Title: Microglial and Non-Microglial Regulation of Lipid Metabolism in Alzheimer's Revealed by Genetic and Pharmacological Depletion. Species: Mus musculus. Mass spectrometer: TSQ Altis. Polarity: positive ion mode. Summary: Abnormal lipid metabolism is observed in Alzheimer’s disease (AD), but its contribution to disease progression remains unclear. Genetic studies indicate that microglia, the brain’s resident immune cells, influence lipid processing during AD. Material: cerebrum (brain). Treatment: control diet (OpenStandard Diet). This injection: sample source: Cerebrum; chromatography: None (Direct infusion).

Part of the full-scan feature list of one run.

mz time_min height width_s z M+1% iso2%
673.3 5.73 6.7e5 19 - - -
672.4 5.73 3.9e5 10 - - -
943.0 5.73 3.4e5 10 - - -
943.7 5.73 3.4e5 35 - - -
875.9 5.73 2.7e5 26 - - -
869.3 5.73 2.1e5 12 - - -
779.7 5.74 1.9e6 6 - - -
888.8 5.74 4.5e5 18 - - -
889.6 5.74 4.1e5 10 - - -
729.4 5.74 3.4e5 27 - - -
912.8 5.74 2.9e5 31 - - -
731.8 5.74 2.7e5 6 - - -
641.4 5.74 2.5e5 15 - - -
992.0 5.74 2.3e5 3 - - -
862.0 5.74 2.2e5 6 - - -
928.4 5.74 2.1e5 17 - - -
961.2 5.74 2.1e5 6 - - -
979.7 5.76 3.7e5 12 - - -
879.1 5.76 2.2e5 38 - - -
990.6 5.76 2.1e5 20 - - -
705.3 5.76 2.1e5 4 - - -
932.2 5.76 2.0e5 10 - - -
651.5 5.77 5.9e5 29 - - -
873.7 5.77 5.3e5 6 - - -
956.1 5.77 3.0e5 4 1 64 -
971.4 5.77 2.9e5 3 - - -
956.8 5.77 2.9e5 30 - - -
875.2 5.77 2.3e5 14 - - -
962.6 5.77 2.2e5 26 - - -
958.5 5.77 2.0e5 14 - - -
935.3 5.77 2.0e5 13 - - -
973.1 5.77 2.0e5 9 - - -
921.5 5.78 4.9e5 4 - - -
721.8 5.80 3.1e5 5 - - -
991.8 5.80 2.6e5 18 1 80 -
627.1 5.80 2.2e5 13 - - -
654.9 5.80 2.0e5 15 - - -
685.5 5.81 3.3e5 12 - - -
864.5 5.81 3.3e5 7 - - -
896.8 5.81 2.9e5 9 - - -
689.8 5.81 2.2e5 9 - - -
887.2 5.81 2.2e5 10 - - -
863.0 5.81 2.1e5 13 - - -
882.1 5.81 2.1e5 12 - - -
825.1 5.82 2.7e5 14 - - -
952.5 5.82 2.1e5 22 - - -
777.6 5.84 7.7e5 55 - - -
884.7 5.84 5.5e5 9 - - -
900.0 5.84 2.9e5 11 - - -
888.1 5.84 2.8e5 11 - - -
945.7 5.84 2.7e5 34 - - -
985.4 5.84 2.7e5 17 1 92 -
954.8 5.84 2.6e5 21 - - -
877.1 5.84 2.4e5 8 - - -
986.8 5.84 2.3e5 14 - - -
933.6 5.84 2.2e5 26 - - -
988.4 5.84 2.1e5 9 - - -
910.8 5.85 3.0e5 7 - - -
903.1 5.85 2.8e5 6 - - -
918.6 5.85 2.5e5 78 - - -
902.1 5.85 2.3e5 6 - - -
879.3 5.85 2.2e5 12 - - -
721.5 5.86 3.4e5 26 - - -
721.0 5.86 3.2e5 12 - - -
971.9 5.86 2.7e5 57 - - -
650.5 5.86 2.6e5 34 - - -
953.8 5.86 2.3e5 15 - - -
932.8 5.86 2.3e5 14 - - -
975.8 5.86 2.2e5 26 - - -
959.7 5.86 2.2e5 24 - - -
647.8 5.86 2.2e5 6 - - -
977.2 5.86 2.0e5 21 - - -
635.0 5.86 2.0e5 14 - - -
639.4 5.88 3.8e5 14 - - -
907.1 5.88 2.8e5 6 1 90 -
657.2 5.88 2.6e5 14 - - -
930.7 5.88 2.6e5 24 - - -
909.2 5.88 2.4e5 26 - - -
942.3 5.88 2.4e5 5 - - -
868.0 5.88 2.1e5 13 - - -
893.7 5.89 3.9e5 9 1 49 -
911.6 5.89 3.1e5 50 - - -
691.1 5.89 2.7e5 14 - - -
634.7 5.89 2.4e5 11 - - -
700.5 5.91 7.7e5 10 - - -
893.5 5.91 4.3e5 9 - - -
892.8 5.91 4.2e5 10 - - -
957.3 5.91 2.3e5 5 - - -
866.4 5.91 2.2e5 17 - - -
970.3 5.92 4.4e5 5 - - -
648.5 5.92 2.7e5 33 - - -
967.9 5.93 5.2e5 4 - - -
858.7 5.93 3.8e5 19 - - -
968.5 5.93 3.7e5 10 - - -
828.2 5.93 3.3e5 6 - - -
860.6 5.93 3.1e5 29 - - -
926.7 5.93 2.9e5 17 - - -
668.0 5.93 2.7e5 4 - - -
867.5 5.93 2.6e5 14 - - -
901.2 5.93 2.3e5 8 - - -
